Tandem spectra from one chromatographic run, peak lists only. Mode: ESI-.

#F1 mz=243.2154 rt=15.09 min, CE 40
243.2152 | 100,
142.9254 | 14,
227.1837 | 12,
141.9291 | 8,
89.0431 | 2,
140.9304 | 2

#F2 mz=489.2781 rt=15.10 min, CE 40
283.1112 | 100,
267.0795 | 9,
300.0761 | 5,
131.0143 | 3

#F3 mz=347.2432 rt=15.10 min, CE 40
59.0141 | 100,
302.2940 | 65,
281.2508 | 46,
68.0174 | 33,
57.0504 | 32

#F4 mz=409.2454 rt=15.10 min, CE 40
59.0140 | 100,
152.9962 | 26,
78.9592 | 13,
349.2274 | 11,
370.2648 | 8,
302.2849 | 7

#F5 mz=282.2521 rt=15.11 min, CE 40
282.2523 | 100,
282.3305 | 1,
282.3407 | 1,
282.1790 | 1,
282.1934 | 1

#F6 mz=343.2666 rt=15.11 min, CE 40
177.9038 | 100,
99.9262 | 86,
115.9209 | 60,
194.9076 | 57,
176.8948 | 55,
101.1339 | 43,
174.9523 | 39,
173.9451 | 34,
82.8845 | 30,
80.9456 | 30

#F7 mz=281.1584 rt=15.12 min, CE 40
281.2490 | 100,
281.1739 | 1,
281.3453 | 1,
281.1901 | 1

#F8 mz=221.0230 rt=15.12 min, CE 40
221.0239 | 100,
89.0025 | 14,
203.0132 | 4,
87.0069 | 3,
186.0552 | 2,
97.9116 | 2,
67.0711 | 2

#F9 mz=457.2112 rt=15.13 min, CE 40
281.2492 | 100,
457.2098 | 67,
59.0140 | 58,
175.0232 | 12,
386.1944 | 7,
398.1964 | 6,
90.9334 | 5,
129.8975 | 5,
133.0089 | 4,
269.2354 | 4,
222.1977 | 4

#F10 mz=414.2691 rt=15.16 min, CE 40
281.2494 | 100,
132.0132 | 97,
168.9635 | 38,
169.9633 | 20,
154.9481 | 9,
129.8934 | 5,
378.7155 | 5,
332.2725 | 5,
303.8104 | 5,
406.9093 | 4

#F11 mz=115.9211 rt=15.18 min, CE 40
115.9210 | 100,
99.9260 | 38,
100.9262 | 1

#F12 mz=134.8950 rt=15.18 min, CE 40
134.8950 | 100,
99.9263 | 6

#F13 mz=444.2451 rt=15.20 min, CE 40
444.2440 | 100,
400.2014 | 7,
94.9482 | 6,
348.3483 | 6,
63.9502 | 5

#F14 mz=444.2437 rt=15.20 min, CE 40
444.2446 | 100,
400.2022 | 6,
233.8152 | 5,
101.1272 | 4

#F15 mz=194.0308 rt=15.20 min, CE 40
69.8466 | 100,
65.4252 | 96,
60.9406 | 90

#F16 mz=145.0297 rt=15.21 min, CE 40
145.0292 | 100,
56.1201 | 63,
96.1370 | 59,
87.4115 | 51

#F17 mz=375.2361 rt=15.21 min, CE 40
131.0141 | 100,
130.0176 | 19,
129.0210 | 10,
101.1306 | 6,
194.8282 | 6,
124.0834 | 6,
97.8580 | 5,
211.9394 | 5,
146.8246 | 5,
117.8372 | 5,
172.9373 | 5

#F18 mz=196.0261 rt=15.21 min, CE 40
78.9591 | 100,
132.0134 | 95,
176.0198 | 69,
133.0093 | 59,
178.0157 | 29

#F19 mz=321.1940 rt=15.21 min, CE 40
321.1924 | 100,
76.9702 | 43,
303.1816 | 38,
94.9808 | 6,
150.9892 | 6,
302.2877 | 6,
305.1619 | 5,
287.1513 | 5,
152.9687 | 4,
74.9911 | 4,
134.9942 | 4,
205.8388 | 3,
167.0048 | 3

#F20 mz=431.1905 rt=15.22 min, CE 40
116.9288 | 100,
99.9261 | 92,
431.1943 | 55,
115.9211 | 38,
160.9360 | 31,
142.9251 | 20,
387.1474 | 11,
343.1396 | 10,
427.1574 | 5,
77.0218 | 3,
371.6913 | 3,
145.1414 | 3,
65.9465 | 3,
56.9379 | 2

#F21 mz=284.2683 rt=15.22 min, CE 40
284.2674 | 100,
199.8553 | 2,
127.1561 | 2,
156.1001 | 2,
277.9032 | 2,
106.9474 | 2

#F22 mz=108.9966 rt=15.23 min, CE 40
76.9703 | 100,
108.9964 | 35,
94.9810 | 21,
90.9858 | 7,
60.9751 | 5,
68.0841 | 4,
77.9982 | 3

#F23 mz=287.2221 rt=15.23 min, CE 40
226.8717 | 100,
210.8095 | 96

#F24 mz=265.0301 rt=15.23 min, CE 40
133.0095 | 100,
265.0313 | 28,
131.0142 | 23,
221.0242 | 21,
96.9602 | 18,
132.0133 | 11,
130.1366 | 8,
69.9211 | 7,
239.2750 | 7

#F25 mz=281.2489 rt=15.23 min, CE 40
281.2491 | 100,
281.1728 | 1,
281.3477 | 1

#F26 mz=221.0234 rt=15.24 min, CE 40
221.0239 | 100,
89.0027 | 11,
177.0172 | 4,
203.0136 | 3,
203.0971 | 2,
151.8725 | 2

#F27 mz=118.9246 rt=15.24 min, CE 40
118.9246 | 100,
101.9247 | 3,
99.9258 | 3,
107.0590 | 1

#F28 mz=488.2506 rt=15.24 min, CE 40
488.2489 | 100,
130.0174 | 41,
131.0147 | 38,
444.2418 | 30,
357.2250 | 17,
356.2318 | 10,
197.8452 | 9,
470.2388 | 9,
419.6713 | 9,
281.9948 | 8,
141.1345 | 8,
69.0374 | 7

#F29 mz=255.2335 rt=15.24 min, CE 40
255.2335 | 100,
255.1671 | 1,
255.2836 | 1,
255.2953 | 1

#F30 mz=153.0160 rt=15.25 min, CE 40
133.0096 | 100,
78.9593 | 58,
153.0162 | 20,
96.9699 | 5,
134.0086 | 3

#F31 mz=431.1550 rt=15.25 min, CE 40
116.9289 | 100,
160.9361 | 82,
142.9252 | 60,
99.9258 | 23,
387.1491 | 20,
115.9210 | 16,
343.1383 | 15,
101.1387 | 8,
176.8938 | 7,
51.9193 | 7,
245.8076 | 6

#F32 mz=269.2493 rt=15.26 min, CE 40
269.2491 | 100,
269.3174 | 1,
269.1638 | 1,
269.3033 | 1,
269.1768 | 1

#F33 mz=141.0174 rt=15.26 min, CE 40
59.0140 | 100,
74.2810 | 15,
93.2641 | 15

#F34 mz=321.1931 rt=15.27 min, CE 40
321.1926 | 100,
303.1823 | 44,
76.9703 | 36,
94.9809 | 11,
150.9890 | 11,
287.1515 | 9,
305.1618 | 7,
134.9942 | 5,
302.2774 | 5,
302.3112 | 5,
74.9911 | 4,
155.8002 | 3,
177.9797 | 3

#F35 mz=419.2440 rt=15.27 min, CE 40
175.0222 | 100,
78.9592 | 63,
283.2650 | 58,
131.0146 | 54,
59.0137 | 33,
152.9959 | 31,
75.0081 | 29,
300.9024 | 28,
235.9789 | 28,
73.9848 | 27,
101.1333 | 27,
303.3037 | 25

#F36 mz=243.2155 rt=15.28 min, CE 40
243.2154 | 100,
227.1838 | 12,
142.9252 | 9,
141.9293 | 4,
89.0430 | 1,
160.9701 | 1

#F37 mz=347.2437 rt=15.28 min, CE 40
59.0139 | 100,
129.8962 | 21,
181.5744 | 19,
116.5657 | 18,
80.9597 | 16

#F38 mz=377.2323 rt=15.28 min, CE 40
131.0141 | 100,
133.0097 | 76,
377.2349 | 17,
357.2286 | 13,
132.0136 | 12,
250.7498 | 9,
200.9274 | 9,
176.2199 | 9,
69.0471 | 9,
130.0172 | 9,
367.0217 | 8,
302.3145 | 8

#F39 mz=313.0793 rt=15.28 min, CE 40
91.0221 | 100,
278.8777 | 53,
145.0867 | 46,
307.2906 | 39,
103.8709 | 39,
139.0038 | 38

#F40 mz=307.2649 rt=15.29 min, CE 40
307.2645 | 100,
307.1776 | 1,
307.3792 | 1

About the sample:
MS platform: Thermo Q Exactive HF hybrid Orbitrap
Run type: pooled QC
This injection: chromatography: Reversed phase; Thermo Hypersil GOLD aQ (100 x 2.1mm,1.9um); material: Brain cortex
Title: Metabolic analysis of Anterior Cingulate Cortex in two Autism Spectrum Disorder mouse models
